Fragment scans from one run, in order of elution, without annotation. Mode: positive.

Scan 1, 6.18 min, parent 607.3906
(133.0842 7.25), (177.0850 6.21), (177.1118 12.87), (372.0945 4.88), (409.3522 5.18), (603.7109 7.99), (604.0333 17.46), (604.3779 9.02), (605.4240 19.97), (607.3870 100.00)

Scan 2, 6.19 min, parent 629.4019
(89.0598 6.23), (133.0846 7.31), (221.1351 7.18), (243.1498 4.43), (391.2893 5.03), (516.3010 4.19), (626.4069 4.43), (626.9141 5.03), (627.4180 9.46), (629.3973 100.00)

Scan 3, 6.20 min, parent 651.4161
(155.1019 8.75), (161.1162 5.16), (177.1117 7.43), (199.1251 6.04), (221.1354 5.60), (254.1454 4.20), (640.4283 4.81), (648.9420 13.48), (649.4431 26.78), (651.4120 100.00)

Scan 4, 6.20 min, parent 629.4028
(89.0571 5.26), (133.0879 5.83), (175.0957 4.49), (177.1105 3.82), (241.8320 4.49), (355.2625 3.73), (626.3878 7.46), (626.9018 4.40), (627.4007 7.36), (629.4013 100.00)

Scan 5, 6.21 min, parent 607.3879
(85.0995 4.73), (133.0818 8.87), (221.1363 7.53), (232.1396 3.73), (254.1431 5.13), (323.2339 3.80), (596.3835 3.40), (604.3742 5.40), (605.4224 11.40), (607.3853 100.00)

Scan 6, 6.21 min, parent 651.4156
(99.1141 8.33), (133.0846 9.08), (177.1142 10.57), (184.0715 5.35), (243.1464 6.97), (648.4028 11.07), (648.8984 7.09), (648.9398 16.92), (649.4489 22.27), (651.4120 100.00)

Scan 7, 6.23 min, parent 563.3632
(89.0597 5.97), (99.1136 3.76), (177.1124 4.79), (243.1554 3.83), (461.7634 4.05), (560.0000 3.76), (560.3535 8.62), (560.8719 6.48), (561.3936 7.44), (563.3593 100.00)

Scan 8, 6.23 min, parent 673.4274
(133.0866 5.41), (177.1109 7.33), (221.1419 4.58), (287.0676 3.48), (423.0908 3.67), (662.4241 3.67), (662.9375 4.86), (670.4179 3.76), (670.9493 7.79), (673.4258 100.00)

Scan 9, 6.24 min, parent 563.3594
(89.0581 7.23), (113.1341 4.71), (133.0836 9.29), (177.1090 5.42), (221.1378 4.58), (560.3510 5.81), (560.3889 3.94), (560.8464 6.52), (561.4015 7.48), (563.3588 100.00)

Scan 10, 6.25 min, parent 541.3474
(85.0994 3.58), (87.0458 3.49), (89.0590 7.51), (133.0870 8.23), (155.1005 5.18), (177.1145 3.75), (538.3384 6.44), (538.8480 3.44), (539.3553 4.20), (541.3464 100.00)

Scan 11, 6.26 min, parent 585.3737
(131.0724 2.73), (133.0880 6.88), (177.1131 4.96), (221.1405 3.72), (276.1567 3.04), (483.2781 4.52), (582.3583 8.55), (582.8885 3.90), (583.3947 8.86), (585.3714 100.00)

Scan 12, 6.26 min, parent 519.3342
(97.0999 3.53), (102.0643 5.17), (133.0844 6.29), (258.1887 3.96), (314.7319 3.62), (459.2697 4.74), (516.3298 10.43), (517.3232 4.48), (517.3712 7.50), (519.3302 100.00)

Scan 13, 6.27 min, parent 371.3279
(115.0873 94.73), (116.0718 65.23), (133.0986 15.53), (282.2797 100.00), (283.2641 36.33), (284.2668 24.22), (343.3342 52.78), (348.9955 20.50), (353.3142 20.81), (371.3297 76.07)

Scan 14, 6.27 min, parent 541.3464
(85.0996 6.71), (133.0858 7.35), (177.1122 5.29), (210.1042 2.90), (221.1387 11.35), (232.1267 3.55), (538.3399 6.06), (538.8398 5.29), (539.3376 5.48), (541.3464 100.00)

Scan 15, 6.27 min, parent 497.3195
(104.1087 5.70), (105.1093 6.47), (111.0728 6.81), (133.0860 13.45), (177.1046 5.70), (184.0739 6.73), (451.0506 4.34), (494.3040 16.43), (494.8163 5.02), (497.3195 100.00)

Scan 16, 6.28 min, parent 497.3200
(102.0669 5.39), (104.1072 12.94), (155.0968 5.48), (177.1137 9.34), (184.0750 10.15), (282.2780 6.74), (486.3379 7.19), (494.3123 9.34), (494.8153 5.21), (497.3193 100.00)

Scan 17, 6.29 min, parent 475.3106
(89.0607 3.45), (133.0842 11.74), (199.1278 6.52), (274.1825 3.45), (472.2932 10.63), (472.3529 3.26), (472.7985 9.69), (473.2911 5.50), (473.3436 5.50), (475.3060 100.00)

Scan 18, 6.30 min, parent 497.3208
(89.0585 11.18), (133.0845 8.53), (177.1131 6.14), (184.0746 11.18), (254.1434 5.29), (357.1796 4.69), (494.3151 7.59), (494.8121 5.97), (494.8381 5.21), (497.3199 100.00)

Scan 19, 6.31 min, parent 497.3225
(89.0580 13.83), (133.0869 13.37), (177.1145 5.94), (184.0717 4.72), (313.2803 3.41), (486.8381 3.27), (494.3059 7.20), (494.8126 7.85), (495.3275 3.36), (497.3206 100.00)

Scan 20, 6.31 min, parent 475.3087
(89.0619 6.68), (133.0857 15.16), (177.1137 7.24), (219.1220 4.86), (472.2556 5.54), (472.2987 8.83), (472.7970 7.81), (473.3467 30.88), (473.8061 7.35), (475.3040 100.00)

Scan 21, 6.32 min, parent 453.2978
(89.0567 100.00), (99.1188 52.56), (111.0765 49.49), (113.0680 40.20), (133.0851 68.02), (146.0910 36.07), (177.1159 44.34), (433.4524 44.34), (450.7899 70.10), (451.2883 98.98)

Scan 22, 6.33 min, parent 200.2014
(84.0802 18.99), (95.0821 4.49), (176.0878 7.92), (177.0037 7.65), (195.0206 6.86), (200.2031 100.00)

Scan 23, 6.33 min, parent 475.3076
(83.0810 2.34), (89.0592 10.43), (133.0854 7.14), (155.0994 5.37), (177.1107 2.40), (185.1270 2.28), (199.1268 4.36), (472.7964 5.25), (473.3438 13.02), (475.3074 100.00)

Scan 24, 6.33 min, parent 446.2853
(89.0600 15.28), (133.0876 7.35), (177.1147 9.77), (188.1045 5.63), (443.2993 8.51), (443.3310 21.26), (443.7738 8.28), (444.3403 13.79), (444.3713 6.67), (446.2857 100.00)

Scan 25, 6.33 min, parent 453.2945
(80.0526 6.63), (89.0600 9.43), (133.0869 8.21), (177.1141 11.27), (221.1346 5.85), (450.2802 8.03), (450.7802 10.66), (451.2829 5.59), (451.3206 7.07), (453.2939 100.00)

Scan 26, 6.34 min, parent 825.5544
(323.0772 0.93), (353.1711 0.93), (454.2702 0.93), (480.2411 1.43), (564.8232 1.21), (743.2089 1.15), (816.8138 1.00), (821.6074 1.18), (823.5981 1.74), (825.5561 100.00)

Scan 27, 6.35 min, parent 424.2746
(102.0689 2.98), (133.0872 6.12), (164.1163 2.67), (177.1120 9.02), (188.1053 3.69), (199.1251 3.53), (221.1338 3.69), (243.1247 2.67), (421.7653 9.49), (424.2733 100.00)

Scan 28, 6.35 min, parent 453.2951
(89.0591 10.02), (133.0851 15.36), (135.0865 3.76), (142.0924 3.42), (155.0990 3.84), (177.1124 8.85), (221.1363 7.51), (450.2755 5.09), (451.7782 5.43), (453.2932 100.00)

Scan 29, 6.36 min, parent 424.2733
(89.0555 9.11), (102.0694 6.68), (146.0938 4.98), (171.0756 5.55), (218.0994 4.69), (221.1374 5.98), (332.1257 4.84), (421.7728 10.67), (422.2642 10.96), (424.2723 100.00)

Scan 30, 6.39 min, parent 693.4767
(690.5210 0.65), (693.4760 100.00)

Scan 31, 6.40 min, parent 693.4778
(692.3568 0.53), (693.3124 0.51), (693.4760 100.00)

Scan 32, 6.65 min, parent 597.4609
(89.0583 81.01), (127.1469 17.53), (133.0871 100.00), (134.0908 14.07), (177.1134 24.69), (221.1382 12.60), (265.1657 13.33), (415.2507 56.79), (416.2561 20.98), (597.4570 90.87)

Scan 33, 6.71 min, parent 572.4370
(133.0877 10.39), (371.2238 9.12), (388.2855 100.00), (388.7884 43.97), (397.2926 10.27), (425.2703 10.27), (553.4309 10.52), (570.3687 11.41), (570.4587 29.79), (572.4338 57.42)

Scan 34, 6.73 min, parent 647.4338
(270.3209 5.73), (340.7170 7.76), (391.2984 9.95), (416.6537 7.42), (448.1501 5.57), (467.1847 5.73), (623.3774 5.90), (644.0146 21.58), (645.3918 10.12), (647.4351 100.00)

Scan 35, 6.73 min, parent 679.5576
(391.2944 100.00), (392.2990 30.62), (393.2966 4.21), (677.4432 7.40), (677.4824 15.17)

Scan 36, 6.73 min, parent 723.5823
(355.2824 100.00), (356.2855 22.28), (357.2939 5.82), (391.2901 10.65), (721.4489 5.97), (721.5010 5.59)

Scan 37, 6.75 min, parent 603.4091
(117.0921 4.36), (161.1362 4.83), (189.1096 5.14), (270.3154 8.41), (369.3105 6.23), (391.2967 6.38), (403.2814 4.67), (570.3709 5.29), (600.2014 4.67), (603.4106 100.00)

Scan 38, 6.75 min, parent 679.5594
(133.0999 4.53), (189.1806 5.83), (250.9682 10.84), (268.9430 4.53), (388.2801 5.50), (391.2935 100.00), (391.3367 4.86), (392.2952 19.09), (479.2956 4.53), (677.4694 20.23)

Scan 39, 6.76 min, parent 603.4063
(109.1014 9.20), (221.0760 8.89), (231.0266 12.70), (270.2892 8.89), (383.3112 12.38), (519.2341 11.43), (520.7157 12.06), (585.8317 9.84), (601.4134 9.20), (603.4069 100.00)

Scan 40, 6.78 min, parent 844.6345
(355.2778 7.01), (391.2552 6.03), (391.2926 16.15), (392.2892 7.20), (416.3083 10.70), (418.3183 7.39), (472.3180 6.42), (476.3342 100.00), (477.3390 15.76), (478.3409 9.53)

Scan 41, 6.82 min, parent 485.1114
(124.9976 12.16), (301.0107 12.16), (423.3159 11.41), (446.2751 11.41), (466.3791 13.68), (469.3534 18.25), (482.3114 55.13), (482.8148 22.81), (483.3773 19.01), (485.1153 100.00)

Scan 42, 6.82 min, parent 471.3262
(131.0811 71.39), (170.1211 82.81), (177.0017 74.25), (206.1233 97.09), (210.2006 74.25), (228.9764 74.25), (305.1098 100.00), (361.1614 74.25), (426.1259 88.54), (469.3207 94.27)

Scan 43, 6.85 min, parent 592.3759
(137.1377 15.03), (188.9750 14.16), (271.1443 16.74), (412.3777 16.31), (483.7997 15.45), (551.0253 17.60), (589.3137 20.61), (589.4307 100.00), (590.4338 43.77), (592.3757 79.83)

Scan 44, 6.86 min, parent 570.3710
(89.0599 17.57), (277.0892 8.05), (501.3705 7.81), (507.3990 8.29), (536.8653 9.03), (539.2411 8.29), (567.3600 13.90), (567.4493 8.29), (567.8942 14.39), (570.3671 100.00)

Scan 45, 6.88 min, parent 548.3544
(89.0623 7.76), (95.0620 7.76), (177.1150 6.29), (282.2277 5.87), (330.2494 6.71), (419.7178 6.50), (542.9197 6.92), (545.3992 18.03), (546.4037 5.87), (548.3530 100.00)

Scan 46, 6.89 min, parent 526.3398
(89.0588 9.31), (282.2778 5.87), (341.2413 6.88), (371.3682 6.68), (435.2054 6.48), (505.3122 5.67), (523.3268 6.68), (523.8354 7.29), (524.3554 11.13), (526.3376 100.00)

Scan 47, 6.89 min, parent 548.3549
(134.0865 7.14), (171.0266 6.45), (176.2177 7.37), (213.0214 6.22), (448.7515 7.14), (527.2903 8.53), (533.3102 5.76), (545.4033 9.45), (546.4081 12.21), (548.3549 100.00)

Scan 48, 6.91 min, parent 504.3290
(89.0567 12.52), (174.0751 4.46), (175.0762 4.70), (199.1304 4.34), (264.2029 3.98), (331.1776 4.10), (395.7277 3.98), (501.3543 13.01), (502.3212 5.18), (504.3286 100.00)

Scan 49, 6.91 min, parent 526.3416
(89.0576 9.16), (155.0997 6.59), (303.1206 4.18), (353.2726 4.34), (467.3617 5.63), (481.2276 5.63), (523.3677 7.56), (524.3696 7.40), (524.7345 5.79), (526.3400 100.00)

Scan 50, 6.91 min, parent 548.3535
(131.0611 9.47), (212.0617 8.69), (357.0456 8.42), (385.4583 8.42), (393.3313 8.95), (526.2092 8.95), (545.3694 21.58), (545.4006 31.05), (546.4175 18.42), (548.3539 100.00)

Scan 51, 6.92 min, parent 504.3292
(111.1157 3.03), (133.0880 3.89), (188.1078 3.19), (199.1290 3.03), (232.1360 5.13), (501.3073 5.44), (501.3942 4.51), (501.8215 4.43), (502.3531 5.99), (504.3279 100.00)

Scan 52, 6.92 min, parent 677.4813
(101.0567 3.55), (145.1030 3.55), (184.0724 4.44), (348.8020 3.70), (367.2585 5.03), (421.3795 3.70), (504.3603 4.14), (520.7816 4.44), (608.2238 3.40), (677.4872 100.00)

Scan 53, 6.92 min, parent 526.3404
(115.1070 7.42), (124.0860 7.67), (129.0603 6.90), (245.9480 7.93), (247.1641 7.93), (270.3250 7.93), (325.1677 8.44), (487.8230 13.05), (502.9155 6.90), (526.3380 100.00)

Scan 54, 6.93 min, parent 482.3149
(80.9466 2.64), (89.0616 7.21), (133.0834 3.33), (188.1053 5.06), (254.1376 2.77), (373.2177 2.77), (471.3199 2.84), (475.2717 2.29), (479.8078 2.36), (482.3145 100.00)

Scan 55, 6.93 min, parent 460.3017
(89.0663 4.52), (124.0822 4.39), (133.0881 10.91), (177.1098 5.77), (227.2084 4.02), (379.2032 4.02), (389.1473 3.76), (457.7879 4.39), (458.3457 7.78), (460.3029 100.00)

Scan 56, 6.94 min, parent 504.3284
(86.0938 7.23), (133.0831 6.40), (177.1137 5.58), (246.0787 7.06), (493.3306 6.40), (501.3447 8.70), (501.3733 14.94), (501.8296 6.73), (502.3672 19.04), (504.3297 100.00)

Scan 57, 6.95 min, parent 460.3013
(89.0588 4.30), (351.2025 2.95), (437.2342 2.00), (441.3327 2.50), (449.3170 3.70), (457.3462 2.30), (457.7929 3.80), (458.2960 2.15), (458.3589 2.15), (460.3014 100.00)

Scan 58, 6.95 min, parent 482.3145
(89.0616 4.80), (219.1156 4.24), (225.0835 4.38), (232.1323 5.51), (243.1638 4.10), (314.2860 3.96), (340.2048 4.10), (384.7288 4.10), (479.7941 3.96), (482.3156 100.00)

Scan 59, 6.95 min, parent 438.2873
(80.0533 8.01), (85.1001 5.97), (133.0890 6.11), (221.1409 6.79), (312.2168 4.61), (318.1896 4.61), (397.3690 5.16), (435.1351 5.29), (436.3604 4.89), (438.2895 100.00)

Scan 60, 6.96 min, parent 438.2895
(89.0598 5.73), (102.0682 3.03), (133.0888 3.84), (177.1145 3.37), (381.3148 1.73), (400.3383 1.90), (418.3403 2.32), (435.2813 2.11), (435.7837 2.07), (438.2874 100.00)
